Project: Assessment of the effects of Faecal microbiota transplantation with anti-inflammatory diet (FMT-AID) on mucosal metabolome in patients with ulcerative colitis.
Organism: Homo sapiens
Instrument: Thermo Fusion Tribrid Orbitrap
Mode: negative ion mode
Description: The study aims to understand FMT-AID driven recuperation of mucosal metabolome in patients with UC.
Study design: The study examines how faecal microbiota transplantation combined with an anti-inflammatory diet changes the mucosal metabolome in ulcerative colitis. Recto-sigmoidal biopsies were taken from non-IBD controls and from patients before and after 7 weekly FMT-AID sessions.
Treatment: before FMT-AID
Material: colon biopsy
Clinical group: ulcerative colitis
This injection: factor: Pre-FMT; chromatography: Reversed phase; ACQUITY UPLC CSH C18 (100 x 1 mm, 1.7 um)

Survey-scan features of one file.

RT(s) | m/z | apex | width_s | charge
488 | 317.1144 | 4.8e4 | 16 | -
488 | 828.3998 | 1.8e4 | 7 | -
488 | 255.0876 | 1.6e4 | 9 | -
488 | 445.2457 | 1.1e4 | 7 | -
488 | 213.1133 | 7.3e3 | 16 | -
488 | 181.0506 | 6.8e3 | 25 | -
490 | 261.1345 | 1.0e5 | 9 | -
490 | 343.1400 | 7.8e4 | 9 | -
490 | 659.7864 | 5.4e4 | 7 | 2
490 | 91.0130 | 4.6e4 | 18 | -
490 | 279.0423 | 2.9e4 | 14 | -
490 | 184.0437 | 2.8e4 | 16 | -
490 | 303.1388 | 2.6e4 | 7 | -
490 | 200.1293 | 1.9e4 | 7 | -
490 | 546.2938 | 1.5e4 | 7 | -
490 | 181.0142 | 1.2e4 | 78 | -
491 | 173.0819 | 1.2e5 | 11 | 1
491 | 200.0928 | 6.6e4 | 20 | 1
491 | 90.9933 | 2.9e4 | 14 | -
491 | 369.2185 | 2.3e4 | 7 | -
491 | 254.0543 | 2.0e4 | 89 | -
491 | 297.1345 | 1.4e4 | 14 | -
491 | 561.2242 | 1.4e4 | 9 | -
491 | 265.0719 | 1.3e4 | 12 | -
491 | 156.1029 | 1.2e4 | 16 | -
491 | 509.2233 | 1.1e4 | 7 | -
491 | 229.1082 | 1.1e4 | 27 | -
493 | 166.9985 | 3.0e4 | 162 | -
493 | 879.9282 | 2.9e4 | 7 | 2
493 | 649.7703 | 2.0e4 | 7 | -
493 | 136.8916 | 1.4e4 | 132 | -
493 | 528.2678 | 1.3e4 | 7 | -
493 | 130.9288 | 9.4e3 | 108 | -
493 | 152.0828 | 8.1e3 | 25 | -
493 | 174.9604 | 7.1e3 | 20 | -
495 | 90.9938 | 4.0e4 | 25 | -
495 | 655.3678 | 3.2e4 | 5 | -
495 | 403.2341 | 2.7e4 | 12 | -
495 | 455.0975 | 1.1e4 | 100 | -
495 | 190.0874 | 1.0e4 | 11 | -
495 | 139.0399 | 8.6e3 | 76 | -
495 | 318.1178 | 8.4e3 | 12 | -
495 | 240.0569 | 8.0e3 | 18 | -
497 | 234.0773 | 5.0e4 | 18 | 1
497 | 690.8029 | 2.6e4 | 7 | -
497 | 810.4055 | 2.2e4 | 7 | -
497 | 319.1302 | 1.7e4 | 11 | -
497 | 453.2343 | 1.4e4 | 7 | -
497 | 258.0205 | 1.3e4 | 89 | -
497 | 453.3085 | 7.9e3 | 7 | -
497 | 224.0024 | 7.1e3 | 37 | -
498 | 323.0087 | 1.0e5 | 9 | -
498 | 329.0257 | 8.2e4 | 9 | -
498 | 278.0284 | 4.9e4 | 7 | -
498 | 91.0129 | 4.6e4 | 23 | -
498 | 149.0607 | 3.9e4 | 9 | -
498 | 390.9962 | 3.7e4 | 7 | -
498 | 243.0334 | 2.9e4 | 91 | -
498 | 121.0657 | 2.8e4 | 9 | -
498 | 359.1349 | 2.8e4 | 7 | -
498 | 397.0132 | 2.7e4 | 9 | -
498 | 251.0095 | 2.4e4 | 5 | -
498 | 292.9761 | 2.2e4 | 7 | -
498 | 340.9816 | 2.0e4 | 7 | -
498 | 289.0388 | 2.0e4 | 7 | -
498 | 458.9836 | 1.6e4 | 11 | -
498 | 313.1296 | 1.5e4 | 7 | -
498 | 189.1133 | 1.2e4 | 21 | -
498 | 418.1658 | 1.1e4 | 7 | -
498 | 465.0006 | 8.6e3 | 7 | -
500 | 207.0299 | 2.0e4 | 23 | -
500 | 231.1239 | 1.9e4 | 9 | -
500 | 376.1339 | 1.8e4 | 11 | -
500 | 241.1083 | 1.7e4 | 16 | -
500 | 193.0224 | 1.6e4 | 9 | -
500 | 193.0548 | 1.6e4 | 7 | -
500 | 203.4988 | 1.3e4 | 78 | -
502 | 400.1914 | 6.2e4 | 9 | -
502 | 515.2184 | 5.8e4 | 9 | -
502 | 229.0119 | 7.2e3 | 12 | -
504 | 209.0796 | 7.2e4 | 12 | -
504 | 571.2649 | 4.3e4 | 7 | -
504 | 337.1230 | 3.1e4 | 9 | -
504 | 322.1145 | 2.9e4 | 242 | -
504 | 237.1134 | 2.2e4 | 7 | -
504 | 277.0671 | 1.8e4 | 7 | -
504 | 125.0970 | 1.5e4 | 7 | -
504 | 267.5458 | 1.4e4 | 80 | -
504 | 191.0350 | 1.2e4 | 7 | -
504 | 138.0276 | 1.2e4 | 41 | -
504 | 264.0008 | 1.1e4 | 36 | -
504 | 130.9288 | 1.1e4 | 16 | -
504 | 455.3241 | 9.4e3 | 7 | -
504 | 236.0256 | 9.0e3 | 60 | -
504 | 269.1508 | 8.4e3 | 11 | -
504 | 200.9863 | 7.8e3 | 43 | -
504 | 292.4624 | 7.1e3 | 23 | -
506 | 355.1036 | 5.0e4 | 16 | 1
506 | 431.2289 | 4.9e4 | 11 | 1
506 | 216.1242 | 1.5e4 | 7 | -
506 | 178.9573 | 7.2e3 | 32 | -
506 | 142.9289 | 7.1e3 | 43 | -
507 | 171.1026 | 7.4e4 | 9 | -
507 | 452.1499 | 4.7e4 | 9 | 1
507 | 381.1070 | 3.5e4 | 7 | -
507 | 213.0745 | 1.6e4 | 11 | -
507 | 836.3668 | 1.6e4 | 7 | -
507 | 112.9989 | 1.5e4 | 20 | -
507 | 255.1141 | 1.2e4 | 12 | -
507 | 179.0714 | 1.0e4 | 46 | -
507 | 269.1396 | 8.0e3 | 9 | -
507 | 585.2530 | 7.7e3 | 14 | -
507 | 85.8152 | 7.2e3 | 11 | -
509 | 202.9971 | 5.4e4 | 110 | -
509 | 154.9740 | 2.9e4 | 128 | -
509 | 315.1352 | 2.9e4 | 7 | -
509 | 178.9490 | 2.7e4 | 322 | -
509 | 211.0976 | 2.6e4 | 20 | -
509 | 243.1239 | 2.6e4 | 12 | -
509 | 794.3197 | 2.3e4 | 20 | 1
509 | 289.1295 | 2.0e4 | 7 | -
509 | 245.1396 | 1.7e4 | 37 | -
509 | 331.1303 | 1.5e4 | 18 | -
509 | 375.1662 | 1.0e4 | 12 | -
509 | 255.0878 | 9.9e3 | 7 | -
509 | 253.1083 | 8.7e3 | 23 | -
511 | 385.6651 | 3.8e4 | 18 | 2
511 | 266.0362 | 3.6e4 | 100 | -
511 | 182.0751 | 1.9e4 | 235 | -
511 | 204.9566 | 1.9e4 | 151 | -
511 | 530.2624 | 1.1e4 | 7 | -
511 | 89.0256 | 1.0e4 | 21 | -
511 | 816.3019 | 7.6e3 | 9 | -
511 | 251.0926 | 6.8e3 | 11 | -
513 | 91.0044 | 6.1e4 | 36 | -
513 | 91.0012 | 2.8e4 | 12 | -
513 | 177.0556 | 2.8e4 | 11 | -
513 | 162.0560 | 2.7e4 | 9 | -
513 | 434.1757 | 2.1e4 | 9 | -
513 | 294.9538 | 1.6e4 | 80 | -
513 | 376.2343 | 1.3e4 | 7 | -
513 | 558.2783 | 9.0e3 | 7 | -
514 | 317.1508 | 9.3e4 | 9 | 1
514 | 286.0947 | 8.8e4 | 11 | -
514 | 185.0819 | 3.6e4 | 44 | -
514 | 289.1659 | 3.1e4 | 7 | -
514 | 185.0383 | 2.1e4 | 89 | -
514 | 267.1240 | 1.8e4 | 14 | -
514 | 299.9244 | 1.0e4 | 171 | -
514 | 259.0284 | 8.4e3 | 30 | -
514 | 153.0556 | 7.9e3 | 32 | -
514 | 102.9377 | 7.1e3 | 32 | -
516 | 214.1449 | 1.2e5 | 9 | -
516 | 199.0976 | 4.1e4 | 16 | -
516 | 694.1737 | 3.7e4 | 16 | 1
516 | 246.0750 | 2.7e4 | 77 | -
516 | 716.3629 | 2.5e4 | 7 | -
516 | 360.2394 | 2.4e4 | 12 | -
516 | 576.8639 | 1.1e4 | 48 | -
516 | 349.9068 | 1.1e4 | 153 | -
516 | 429.2498 | 9.4e3 | 16 | -
516 | 259.0102 | 7.5e3 | 12 | -
516 | 130.9468 | 7.0e3 | 11 | -
518 | 642.2971 | 6.7e4 | 7 | -
518 | 267.0440 | 4.7e4 | 117 | -
518 | 671.3087 | 4.6e4 | 7 | -
518 | 469.2669 | 4.3e4 | 7 | -
518 | 173.9261 | 2.7e4 | 64 | -
518 | 604.2994 | 1.5e4 | 9 | -
518 | 273.1346 | 1.1e4 | 39 | -
518 | 130.9285 | 1.1e4 | 9 | -
518 | 238.0776 | 1.0e4 | 36 | -
518 | 112.9723 | 9.2e3 | 64 | -
518 | 362.8754 | 9.2e3 | 39 | -
518 | 268.9548 | 8.9e3 | 59 | -
518 | 271.9295 | 8.4e3 | 25 | -
518 | 200.9864 | 8.0e3 | 12 | -
520 | 364.1251 | 3.0e4 | 210 | -
520 | 244.9716 | 2.1e4 | 71 | -
520 | 301.1195 | 1.9e4 | 16 | -
520 | 209.0949 | 1.8e4 | 55 | -
520 | 319.1666 | 1.4e4 | 21 | -
520 | 320.8865 | 1.3e4 | 55 | -
520 | 543.2278 | 1.2e4 | 12 | -
520 | 252.0387 | 1.2e4 | 36 | -
520 | 100.9348 | 1.1e4 | 73 | -
520 | 248.0777 | 9.8e3 | 203 | -
520 | 205.0870 | 8.1e3 | 68 | -
522 | 195.0663 | 5.9e4 | 9 | -
522 | 152.0352 | 4.5e4 | 52 | -
522 | 387.0077 | 4.2e4 | 7 | -
522 | 397.0613 | 1.0e4 | 11 | -
522 | 328.8897 | 1.0e4 | 46 | -
522 | 246.0625 | 8.6e3 | 32 | -
522 | 334.9067 | 7.9e3 | 37 | -
523 | 159.1026 | 1.2e5 | 9 | -
523 | 258.1712 | 9.7e4 | 7 | -
523 | 178.0509 | 7.9e4 | 14 | -
523 | 91.0129 | 4.5e4 | 25 | -
523 | 362.2187 | 3.5e4 | 7 | -
523 | 407.2078 | 1.8e4 | 7 | -
523 | 329.1146 | 1.6e4 | 9 | -
523 | 172.9914 | 1.6e4 | 100 | -
523 | 134.0610 | 1.6e4 | 14 | -
523 | 155.0713 | 1.3e4 | 64 | -
523 | 180.8996 | 1.2e4 | 60 | -
523 | 218.9723 | 1.2e4 | 62 | -
523 | 253.9189 | 1.2e4 | 190 | -
523 | 130.9286 | 1.1e4 | 18 | -
523 | 239.0927 | 1.0e4 | 43 | -
523 | 187.0400 | 9.1e3 | 9 | -
523 | 189.1132 | 9.0e3 | 18 | -
523 | 167.0713 | 8.8e3 | 32 | -
525 | 454.2214 | 1.1e5 | 7 | 1
525 | 232.0003 | 2.6e4 | 80 | -
525 | 223.0962 | 2.0e4 | 11 | -
525 | 266.0180 | 1.7e4 | 100 | -
525 | 169.0142 | 1.2e4 | 146 | -
525 | 207.0662 | 1.2e4 | 39 | -
525 | 145.9416 | 9.7e3 | 87 | -
525 | 174.9605 | 8.4e3 | 30 | -
525 | 116.9421 | 8.2e3 | 30 | -
525 | 71.0136 | 7.7e3 | 16 | -
527 | 304.9142 | 5.1e4 | 236 | -
527 | 146.9385 | 4.1e4 | 103 | -
527 | 385.2234 | 3.2e4 | 25 | -
527 | 171.0121 | 2.2e4 | 85 | -
527 | 343.2128 | 2.0e4 | 23 | -
527 | 91.0551 | 1.9e4 | 55 | -
527 | 174.0020 | 1.4e4 | 57 | -
527 | 211.9181 | 8.7e3 | 50 | -
527 | 190.0510 | 8.2e3 | 27 | -
527 | 526.8493 | 7.3e3 | 18 | -
527 | 225.0171 | 7.0e3 | 16 | -
529 | 190.9284 | 9.4e4 | 105 | -
529 | 491.1381 | 4.6e4 | 7 | -
529 | 232.5611 | 3.2e4 | 107 | -
529 | 257.1396 | 1.2e4 | 59 | -
529 | 232.9319 | 1.2e4 | 69 | -
529 | 289.1560 | 1.1e4 | 7 | -
529 | 202.0722 | 1.0e4 | 260 | -
529 | 102.9486 | 8.6e3 | 68 | -
529 | 100.9352 | 8.6e3 | 25 | -
529 | 116.9315 | 8.5e3 | 20 | -
529 | 429.2132 | 7.7e3 | 16 | -
529 | 247.0647 | 7.4e3 | 18 | -
530 | 387.2390 | 3.1e4 | 9 | -
530 | 231.0516 | 2.9e4 | 100 | -
530 | 265.1084 | 2.4e4 | 12 | -
530 | 119.9468 | 1.4e4 | 60 | -
530 | 215.9218 | 1.3e4 | 66 | -
530 | 259.1553 | 1.1e4 | 12 | -
530 | 257.1661 | 1.1e4 | 9 | -
530 | 408.2160 | 1.1e4 | 11 | -
530 | 255.1240 | 9.7e3 | 37 | -
530 | 195.0299 | 9.7e3 | 34 | -
530 | 379.9220 | 8.1e3 | 41 | -
530 | 203.0866 | 8.0e3 | 28 | -
532 | 140.9859 | 5.9e4 | 267 | -
532 | 293.1608 | 4.6e4 | 11 | -
532 | 213.1133 | 2.8e4 | 18 | -
532 | 271.1090 | 2.7e4 | 7 | -
532 | 322.8869 | 1.9e4 | 80 | -
532 | 231.0275 | 1.6e4 | 59 | -
532 | 196.0108 | 1.4e4 | 102 | -
532 | 458.8618 | 1.1e4 | 48 | -
532 | 368.8898 | 1.1e4 | 48 | -
532 | 389.2547 | 9.6e3 | 7 | -
532 | 374.9067 | 8.9e3 | 46 | -
534 | 294.9860 | 1.0e5 | 12 | -
534 | 248.9805 | 9.3e4 | 12 | -
534 | 343.1124 | 2.9e4 | 7 | -
534 | 300.9023 | 1.6e4 | 52 | -
534 | 390.8744 | 1.3e4 | 55 | -
534 | 383.2077 | 1.1e4 | 44 | -
534 | 210.0408 | 9.6e3 | 60 | -
534 | 237.0770 | 9.2e3 | 12 | -
534 | 292.9869 | 6.8e3 | 11 | -
536 | 223.0977 | 7.5e4 | 9 | -
536 | 421.1872 | 4.7e4 | 7 | -
536 | 91.0050 | 3.8e4 | 64 | -
536 | 372.9016 | 3.8e4 | 80 | -
536 | 541.2658 | 3.0e4 | 9 | -
536 | 307.0284 | 3.0e4 | 119 | -
536 | 514.8935 | 2.4e4 | 53 | -
536 | 413.2184 | 2.3e4 | 14 | -
536 | 409.2236 | 1.9e4 | 18 | -
536 | 394.8911 | 1.7e4 | 46 | -
536 | 183.0299 | 1.3e4 | 143 | -
536 | 114.9897 | 1.3e4 | 194 | -
536 | 130.9288 | 1.2e4 | 14 | -
536 | 259.9339 | 1.1e4 | 52 | -
536 | 207.9676 | 9.0e3 | 91 | -
536 | 176.9520 | 8.6e3 | 57 | -
536 | 388.8739 | 7.0e3 | 23 | -
538 | 407.2077 | 1.0e5 | 7 | -
538 | 329.1907 | 6.5e4 | 7 | -
538 | 411.2390 | 3.1e4 | 12 | -
538 | 240.0515 | 2.8e4 | 12 | -
538 | 470.2220 | 2.4e4 | 7 | -
538 | 316.2131 | 2.4e4 | 23 | -
538 | 708.1893 | 2.3e4 | 11 | 1
538 | 302.1975 | 2.1e4 | 12 | -
538 | 238.9318 | 1.9e4 | 50 | -
538 | 285.0730 | 1.7e4 | 7 | -
538 | 243.9470 | 1.6e4 | 85 | -
538 | 341.1144 | 1.3e4 | 11 | -
538 | 248.0725 | 9.8e3 | 53 | -
538 | 286.9699 | 9.7e3 | 53 | -
538 | 398.8868 | 8.9e3 | 36 | -
538 | 222.9504 | 8.3e3 | 18 | -
538 | 246.9366 | 7.7e3 | 23 | -
538 | 130.9835 | 6.9e3 | 16 | -
539 | 159.1026 | 8.8e4 | 11 | -
539 | 154.9904 | 7.1e4 | 7 | -
539 | 328.9039 | 3.2e4 | 57 | -
539 | 662.1475 | 2.7e4 | 7 | -
539 | 156.9875 | 2.6e4 | 7 | -
539 | 262.9119 | 1.8e4 | 57 | -
539 | 365.1972 | 1.8e4 | 16 | -
539 | 306.9193 | 1.7e4 | 53 | -
539 | 233.0573 | 1.6e4 | 110 | -
539 | 160.9766 | 1.1e4 | 219 | -
539 | 312.9731 | 8.3e3 | 23 | -
539 | 100.9445 | 7.2e3 | 20 | -
541 | 440.8891 | 2.9e4 | 55 | -
541 | 287.1502 | 2.6e4 | 11 | -
541 | 166.0509 | 2.5e4 | 20 | -
541 | 508.8766 | 1.9e4 | 53 | -
541 | 232.9148 | 1.8e4 | 59 | -
541 | 375.2754 | 1.5e4 | 41 | -
541 | 539.2500 | 1.5e4 | 9 | -
541 | 84.9905 | 1.3e4 | 78 | -
541 | 183.1026 | 1.1e4 | 57 | -
541 | 251.0310 | 9.5e3 | 16 | -
541 | 152.0828 | 6.9e3 | 14 | -
543 | 272.1869 | 1.2e5 | 7 | -
543 | 395.1825 | 1.0e5 | 7 | -
543 | 378.9186 | 9.4e4 | 59 | -
543 | 253.1083 | 6.7e4 | 9 | -
543 | 483.2350 | 6.2e4 | 9 | -
543 | 446.9060 | 4.0e4 | 55 | -
543 | 209.0820 | 3.1e4 | 7 | -
543 | 225.1133 | 2.6e4 | 16 | -
543 | 413.2547 | 2.1e4 | 23 | -
543 | 435.1997 | 1.7e4 | 25 | -
543 | 299.9193 | 1.6e4 | 53 | -
543 | 283.1553 | 1.6e4 | 28 | -
543 | 232.9928 | 1.5e4 | 75 | -
543 | 112.9990 | 1.4e4 | 87 | -
543 | 260.9023 | 1.3e4 | 142 | -
543 | 429.1953 | 1.2e4 | 37 | -
543 | 148.9389 | 1.2e4 | 118 | -
543 | 112.0515 | 1.1e4 | 149 | -
543 | 266.9192 | 8.7e3 | 44 | -
545 | 299.0311 | 2.6e4 | 23 | -
545 | 197.0203 | 1.2e4 | 9 | -
545 | 288.9366 | 7.9e3 | 16 | -
545 | 109.0293 | 7.8e3 | 66 | -
546 | 404.2655 | 2.5e4 | 7 | -
546 | 417.2132 | 2.1e4 | 7 | -
546 | 213.0153 | 1.9e4 | 52 | -
546 | 327.1352 | 1.8e4 | 7 | -
546 | 187.9418 | 1.6e4 | 228 | -
546 | 159.9792 | 9.8e3 | 48 | -
546 | 324.8825 | 8.8e3 | 36 | -
546 | 277.1447 | 6.8e3 | 11 | -
548 | 169.0869 | 9.7e4 | 16 | -
548 | 325.1661 | 6.4e4 | 12 | -
548 | 194.9243 | 4.8e4 | 118 | -
548 | 260.9164 | 4.3e4 | 89 | -
548 | 384.9356 | 4.0e4 | 50 | -
548 | 257.0491 | 2.4e4 | 57 | -
548 | 452.9230 | 2.4e4 | 48 | -
548 | 104.9537 | 2.4e4 | 64 | -
548 | 235.0977 | 2.2e4 | 11 | -
548 | 396.8913 | 2.2e4 | 46 | -
548 | 130.9287 | 1.4e4 | 7 | -
548 | 309.1746 | 1.4e4 | 30 | -
548 | 224.0566 | 1.3e4 | 7 | -
548 | 520.9105 | 1.1e4 | 43 | -
548 | 311.9346 | 1.0e4 | 44 | -
550 | 316.9481 | 1.0e5 | 53 | -
550 | 102.9566 | 5.7e4 | 78 | -
550 | 173.1183 | 4.3e4 | 11 | -
550 | 362.1724 | 4.2e4 | 7 | -
550 | 91.0130 | 4.0e4 | 36 | -
550 | 289.0696 | 2.3e4 | 7 | -
550 | 347.2441 | 2.1e4 | 9 | -
550 | 326.9035 | 1.9e4 | 57 | -
550 | 255.0728 | 1.9e4 | 9 | -
550 | 463.1614 | 1.5e4 | 11 | -
550 | 267.0877 | 1.4e4 | 16 | -
550 | 287.6119 | 1.2e4 | 48 | -
550 | 582.8811 | 1.0e4 | 46 | -
550 | 303.2331 | 8.3e3 | 36 | -
550 | 353.2006 | 8.1e3 | 20 | -
552 | 237.1135 | 5.3e4 | 9 | -
552 | 225.1497 | 4.6e4 | 7 | -
552 | 625.2619 | 2.8e4 | 11 | -
